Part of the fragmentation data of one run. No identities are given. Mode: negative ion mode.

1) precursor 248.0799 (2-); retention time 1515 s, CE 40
Mass	Relative intensity
65.8602	30
67.0299	32
67.2236	31
79.9571	52
117.2006	30
143.4742	37
156.5494	29
176.9938	58
184.0017	852
184.5038	115
191.0090	45
233.4443	47
248.0802	1000
405.0223	32

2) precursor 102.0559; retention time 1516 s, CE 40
Mass	Relative intensity
61.9880	297
73.0294	625
102.0558	1000

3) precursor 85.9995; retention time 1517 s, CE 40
Mass	Relative intensity
53.0478	79
85.9996	1000

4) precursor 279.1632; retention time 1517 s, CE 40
Mass	Relative intensity
96.9599	1000
178.1855	60
279.1632	985

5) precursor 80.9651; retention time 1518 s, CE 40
Mass	Relative intensity
56.0523	28
57.0638	32
62.9638	34
65.0139	30
66.0203	26
78.9590	685
80.9652	1000

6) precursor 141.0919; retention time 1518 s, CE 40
Mass	Relative intensity
68.0224	92
141.0918	1000

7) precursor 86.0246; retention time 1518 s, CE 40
Mass	Relative intensity
85.9995	1000
86.0245	261
86.0328	102
86.0611	110

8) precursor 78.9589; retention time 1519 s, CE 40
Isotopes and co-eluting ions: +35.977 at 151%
Mass	Relative intensity
78.9188	110
78.9590	1000

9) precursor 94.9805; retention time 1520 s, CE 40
Mass	Relative intensity
77.9695	1000
78.9589	68

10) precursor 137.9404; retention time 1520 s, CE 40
Mass	Relative intensity
91.0187	32
92.0265	29
108.0216	1000
111.9374	162
137.9407	72

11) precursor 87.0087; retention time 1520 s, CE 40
Mass	Relative intensity
78.9591	1000
87.0086	699

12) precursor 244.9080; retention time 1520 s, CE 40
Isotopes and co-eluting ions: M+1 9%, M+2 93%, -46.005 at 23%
Mass	Relative intensity
71.2083	30
87.7612	41
90.5018	36
152.4733	35
198.9037	39
232.8735	49
244.9081	1000

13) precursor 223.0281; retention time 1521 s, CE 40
Mass	Relative intensity
74.9907	141
78.9590	72
116.9281	58
145.0287	36
149.0091	90
206.9975	44
223.0283	1000

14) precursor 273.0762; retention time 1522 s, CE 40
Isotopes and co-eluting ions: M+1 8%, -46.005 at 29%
Mass	Relative intensity
61.9882	587
99.9254	32
116.9284	1000
236.8614	36
254.8736	28

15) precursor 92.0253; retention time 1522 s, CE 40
Mass	Relative intensity
59.9671	84
60.9666	79
65.0142	34
74.8786	25
74.9906	261
75.9901	1000
75.9942	146

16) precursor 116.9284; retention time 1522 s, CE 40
Mass	Relative intensity
72.0453	20
92.0752	22
100.9258	1000

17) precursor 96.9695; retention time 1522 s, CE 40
Mass	Relative intensity
76.9701	28
78.9590	1000
78.9668	335
96.9696	185

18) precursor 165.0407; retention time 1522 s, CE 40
Mass	Relative intensity
74.9907	71
79.9573	777
80.9651	52
91.0221	42
93.0010	22
93.0342	33
121.0294	421
137.0241	34
147.8914	32
149.0094	1000
150.0324	26
165.0405	201

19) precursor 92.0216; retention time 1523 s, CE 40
Mass	Relative intensity
59.9671	37
60.9667	60
65.0143	110
74.9906	291
75.9901	1000
75.9942	175
92.0201	149

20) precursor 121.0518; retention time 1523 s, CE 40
Mass	Relative intensity
77.0397	76
93.0345	1000
100.9005	34

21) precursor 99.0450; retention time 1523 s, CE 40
Mass	Relative intensity
57.0344	1000
99.0452	797

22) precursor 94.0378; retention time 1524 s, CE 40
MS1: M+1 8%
Mass	Relative intensity
66.0349	78
74.0151	14
75.9903	25
76.9700	498
94.0378	1000

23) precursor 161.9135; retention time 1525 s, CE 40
Mass	Relative intensity
61.9882	34
115.9206	1000
161.9133	172

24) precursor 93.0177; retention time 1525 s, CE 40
Mass	Relative intensity
65.0395	303
73.0115	499
74.9907	1000
76.9875	580

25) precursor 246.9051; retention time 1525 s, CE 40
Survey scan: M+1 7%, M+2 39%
Mass	Relative intensity
89.0685	35
113.0360	40
190.8488	33
225.2702	36
234.1469	45
246.9051	1000

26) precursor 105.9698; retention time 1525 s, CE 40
Mass	Relative intensity
59.9963	223
64.0192	250
65.0144	240
78.9590	1000
105.9698	48

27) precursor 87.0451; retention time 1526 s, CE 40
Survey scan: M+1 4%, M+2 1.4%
Mass	Relative intensity
53.3892	12
87.0451	1000

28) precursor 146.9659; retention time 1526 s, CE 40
Mass	Relative intensity
52.0624	37
61.9882	1000

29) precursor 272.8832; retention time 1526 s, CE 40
Mass	Relative intensity
61.9881	384
99.9258	28
116.9284	1000
254.8733	40
272.8828	308

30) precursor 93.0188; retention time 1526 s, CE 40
Mass	Relative intensity
65.0396	337
73.0115	483
74.9907	1000
76.9876	712

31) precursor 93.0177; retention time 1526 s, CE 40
Mass	Relative intensity
65.0395	346
73.0114	534
74.9907	1000
76.9876	584

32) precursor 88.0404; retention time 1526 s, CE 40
Mass	Relative intensity
51.8348	263
52.6461	267
58.1369	274
88.0402	1000

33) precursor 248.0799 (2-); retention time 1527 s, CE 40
Mass	Relative intensity
51.1716	27
65.3626	30
79.9570	51
82.4306	26
83.6880	28
85.4072	30
97.4341	31
176.9944	77
184.0016	763
184.5038	77
191.0094	52
248.0799	1000
469.7802	34

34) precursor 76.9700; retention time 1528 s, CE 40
Mass	Relative intensity
59.9671	22
59.9852	38
61.9639	6
65.9119	5
76.9700	1000

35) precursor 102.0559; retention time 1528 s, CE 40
Mass	Relative intensity
61.9880	324
73.0295	687
102.0560	1000

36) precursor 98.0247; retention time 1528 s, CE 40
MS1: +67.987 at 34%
Mass	Relative intensity
98.0247	1000

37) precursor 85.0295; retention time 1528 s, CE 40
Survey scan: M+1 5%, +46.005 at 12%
Mass	Relative intensity
85.0040	165
85.0294	1000

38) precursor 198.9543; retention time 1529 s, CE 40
Mass	Relative intensity
58.9936	106
61.9880	166
106.9184	359
128.9967	363
137.0974	114
152.9114	273
155.1074	126
180.9441	180
198.9541	1000

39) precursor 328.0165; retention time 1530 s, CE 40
Mass	Relative intensity
56.1598	36
63.3563	39
66.7485	46
72.3580	41
72.4726	43
110.3194	38
110.8553	44
116.9286	1000
122.2879	38
166.0546	91
175.7292	46

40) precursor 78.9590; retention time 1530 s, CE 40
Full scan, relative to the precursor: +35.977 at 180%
Mass	Relative intensity
78.9189	123
78.9590	1000

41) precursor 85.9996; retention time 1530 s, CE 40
Mass	Relative intensity
70.0854	81
85.9996	1000

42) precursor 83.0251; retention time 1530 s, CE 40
Mass	Relative intensity
55.0186	51
83.0251	1000

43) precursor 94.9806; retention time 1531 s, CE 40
Mass	Relative intensity
77.9696	1000
78.9589	30

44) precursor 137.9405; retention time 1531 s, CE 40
Mass	Relative intensity
91.0186	30
92.0267	32
108.0217	1000
111.9375	149
137.9406	70

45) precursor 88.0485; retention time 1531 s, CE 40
Mass	Relative intensity
51.9033	129
53.2166	111
53.7655	116
54.3411	108
58.4975	105
67.8299	111
88.0486	1000

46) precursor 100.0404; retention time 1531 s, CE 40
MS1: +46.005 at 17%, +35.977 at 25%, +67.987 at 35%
Mass	Relative intensity
58.0297	1000
71.0142	136
100.0405	216

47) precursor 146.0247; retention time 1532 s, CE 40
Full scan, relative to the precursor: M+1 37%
Mass	Relative intensity
50.1214	28
56.1013	32
61.9883	237
65.7528	31
68.7393	25
85.7441	29
87.7650	30
105.2641	32
146.0247	1000

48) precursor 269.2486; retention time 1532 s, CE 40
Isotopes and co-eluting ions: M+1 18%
Mass	Relative intensity
50.3290	44
91.5061	54
91.5139	60
112.7886	54
248.3155	57
269.2486	1000

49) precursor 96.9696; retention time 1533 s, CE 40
Mass	Relative intensity
76.9699	35
78.9590	1000
78.9668	325
96.9695	181

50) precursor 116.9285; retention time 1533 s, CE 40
Mass	Relative intensity
54.8428	21
60.1777	24
62.2862	34
64.6390	23
90.4750	22
100.9259	1000
102.2634	22
112.3299	22

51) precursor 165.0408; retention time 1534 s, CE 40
Mass	Relative intensity
74.9909	79
79.9574	855
80.9650	54
82.0408	33
91.0221	32
93.0012	29
93.0345	34
121.0295	411
147.8930	31
149.0095	1000
150.0329	23
165.0412	206

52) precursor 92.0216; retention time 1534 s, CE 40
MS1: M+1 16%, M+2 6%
Mass	Relative intensity
50.0149	24
59.9672	60
60.9668	55
65.0143	97
74.9908	256
75.9902	1000
75.9943	178
89.9563	30
92.0216	171

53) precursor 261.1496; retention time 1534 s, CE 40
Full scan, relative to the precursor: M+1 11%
Mass	Relative intensity
93.0346	861
137.0244	892
139.1131	128
155.8810	101
261.1513	1000

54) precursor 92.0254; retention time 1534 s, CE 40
Mass	Relative intensity
59.9670	67
60.9668	79
65.0145	51
74.9907	276
75.9902	1000
75.9944	159
92.0216	169
92.0266	59

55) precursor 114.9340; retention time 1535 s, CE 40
Mass	Relative intensity
71.0139	49
71.0501	260
97.0297	36
97.9315	233
114.9342	1000

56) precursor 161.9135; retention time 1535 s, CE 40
Mass	Relative intensity
61.9880	46
115.9207	1000
144.8913	28
161.9131	188

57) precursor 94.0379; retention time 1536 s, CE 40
Mass	Relative intensity
66.0348	90
75.9904	19
76.9700	601
78.9731	18
83.1012	17
94.0378	1000

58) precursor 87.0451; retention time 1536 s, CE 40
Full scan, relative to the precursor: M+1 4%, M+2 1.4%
Mass	Relative intensity
78.9591	25
87.0451	1000

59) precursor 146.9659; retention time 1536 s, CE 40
Mass	Relative intensity
61.9882	1000
85.0293	40

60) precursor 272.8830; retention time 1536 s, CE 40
Mass	Relative intensity
61.9882	435
116.9285	1000
233.2839	28
236.8628	31
254.8717	36
272.8833	340

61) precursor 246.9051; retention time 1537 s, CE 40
Mass	Relative intensity
70.9831	33
222.2525	36
246.9052	1000

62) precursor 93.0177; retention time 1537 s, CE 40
Mass	Relative intensity
65.0396	377
73.0113	491
74.9907	1000
76.9875	649

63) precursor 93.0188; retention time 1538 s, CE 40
Mass	Relative intensity
65.0395	364
73.0115	510
74.9907	1000
76.9875	595

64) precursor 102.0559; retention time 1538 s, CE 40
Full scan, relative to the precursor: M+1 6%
Mass	Relative intensity
61.9881	301
65.9123	109
73.0294	643
102.0557	1000

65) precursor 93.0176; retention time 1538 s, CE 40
Mass	Relative intensity
65.0396	273
73.0114	518
74.9907	1000
76.9875	717

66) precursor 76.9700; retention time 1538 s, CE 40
Mass	Relative intensity
59.9671	20
59.9850	51
76.9699	1000

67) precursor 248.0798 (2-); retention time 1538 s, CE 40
Mass	Relative intensity
79.9571	60
116.0421	34
141.8672	36
143.7475	33
176.9939	46
184.0016	883
184.5038	116
191.0101	38
194.1240	34
233.4527	49
236.9048	34
248.0798	1000
250.0706	38
304.2826	41

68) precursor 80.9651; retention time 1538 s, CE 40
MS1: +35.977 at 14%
Mass	Relative intensity
78.9590	682
80.9652	1000

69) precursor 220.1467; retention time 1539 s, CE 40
Mass	Relative intensity
55.0363	14
94.0850	10
116.1076	9
148.0533	61
205.1232	269
220.1468	1000

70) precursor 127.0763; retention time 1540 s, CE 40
Mass	Relative intensity
83.0505	179
127.0764	1000

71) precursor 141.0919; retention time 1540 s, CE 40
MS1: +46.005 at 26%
Mass	Relative intensity
66.0392	94
141.0921	1000

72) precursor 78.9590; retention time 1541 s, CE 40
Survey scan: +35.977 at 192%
Mass	Relative intensity
78.9188	111
78.9590	1000

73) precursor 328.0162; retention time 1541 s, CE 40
Mass	Relative intensity
99.9252	57
116.9285	1000
166.0542	131
201.0127	42
229.7606	133
304.2898	59
313.1676	46

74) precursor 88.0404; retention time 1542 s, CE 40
Mass	Relative intensity
52.1194	461
56.9282	452
88.0400	1000

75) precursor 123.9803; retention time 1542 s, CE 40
Mass	Relative intensity
62.9639	1000
78.9590	569
80.9744	699

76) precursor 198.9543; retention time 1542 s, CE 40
Mass	Relative intensity
61.9881	120
78.9186	136
106.9182	404
128.9963	262
152.9113	208
180.9441	148
198.9544	1000

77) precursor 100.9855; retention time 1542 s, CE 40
Mass	Relative intensity
56.9957	688
57.0345	1000

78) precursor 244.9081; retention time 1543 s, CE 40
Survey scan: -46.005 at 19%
Mass	Relative intensity
111.1137	29
137.9120	36
198.9041	62
232.2734	55
244.9083	1000

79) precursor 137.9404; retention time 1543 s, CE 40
Mass	Relative intensity
91.0188	33
92.0267	26
108.0216	1000
111.9374	160
137.9406	89

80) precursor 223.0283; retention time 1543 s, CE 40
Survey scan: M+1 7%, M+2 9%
Mass	Relative intensity
74.9906	110
78.9589	38
93.0011	45
116.9283	46
143.0473	28
149.0098	97
206.9967	33
223.0284	1000

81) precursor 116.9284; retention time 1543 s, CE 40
Mass	Relative intensity
62.2864	25
93.2180	27
100.9258	1000
114.0727	24

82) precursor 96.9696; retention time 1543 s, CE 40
Mass	Relative intensity
76.9699	26
78.9590	1000
78.9668	310
96.9695	179

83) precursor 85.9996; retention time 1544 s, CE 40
Mass	Relative intensity
72.0729	78
82.1104	90
85.9996	1000

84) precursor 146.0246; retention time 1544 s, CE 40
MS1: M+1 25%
Mass	Relative intensity
61.9882	224
72.9928	29
83.8701	29
105.0453	36
146.0246	1000

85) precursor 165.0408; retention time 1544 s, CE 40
Mass	Relative intensity
74.9907	106
79.9573	849
80.9649	58
91.0219	48
93.0010	32
93.0346	24
121.0294	424
137.0245	25
147.8927	30
149.0095	1000
150.0323	35
165.0414	214

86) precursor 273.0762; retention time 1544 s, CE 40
Mass	Relative intensity
61.9882	596
99.9264	25
116.9285	1000
228.8672	23
233.2685	20
236.8608	29

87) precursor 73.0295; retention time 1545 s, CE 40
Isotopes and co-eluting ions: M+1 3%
Mass	Relative intensity
72.9929	21
73.0295	1000

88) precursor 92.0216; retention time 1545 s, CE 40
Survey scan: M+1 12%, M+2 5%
Mass	Relative intensity
59.9672	46
60.9667	56
65.0145	92
74.9908	219
75.9902	1000
75.9944	198
92.0216	138

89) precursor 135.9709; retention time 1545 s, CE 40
Mass	Relative intensity
109.9419	1000
135.9709	248

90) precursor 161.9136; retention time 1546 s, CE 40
Mass	Relative intensity
61.9881	27
115.9206	1000
144.8912	25
161.9134	177

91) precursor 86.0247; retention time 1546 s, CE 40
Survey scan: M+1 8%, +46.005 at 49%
Mass	Relative intensity
85.9994	1000
86.0247	357
86.0329	169
86.0607	122

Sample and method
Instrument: Thermo Q Exactive HF-X Orbitrap
Sample: run type: pooled QC; method: data-dependent MS/MS, negative mode; chromatography: HILIC; SeQuant ZIC- pHILIC (150 x 2.1mm,5um); material: Brain
Title: Balancing brain metabolic states during sickness and recovery sleep
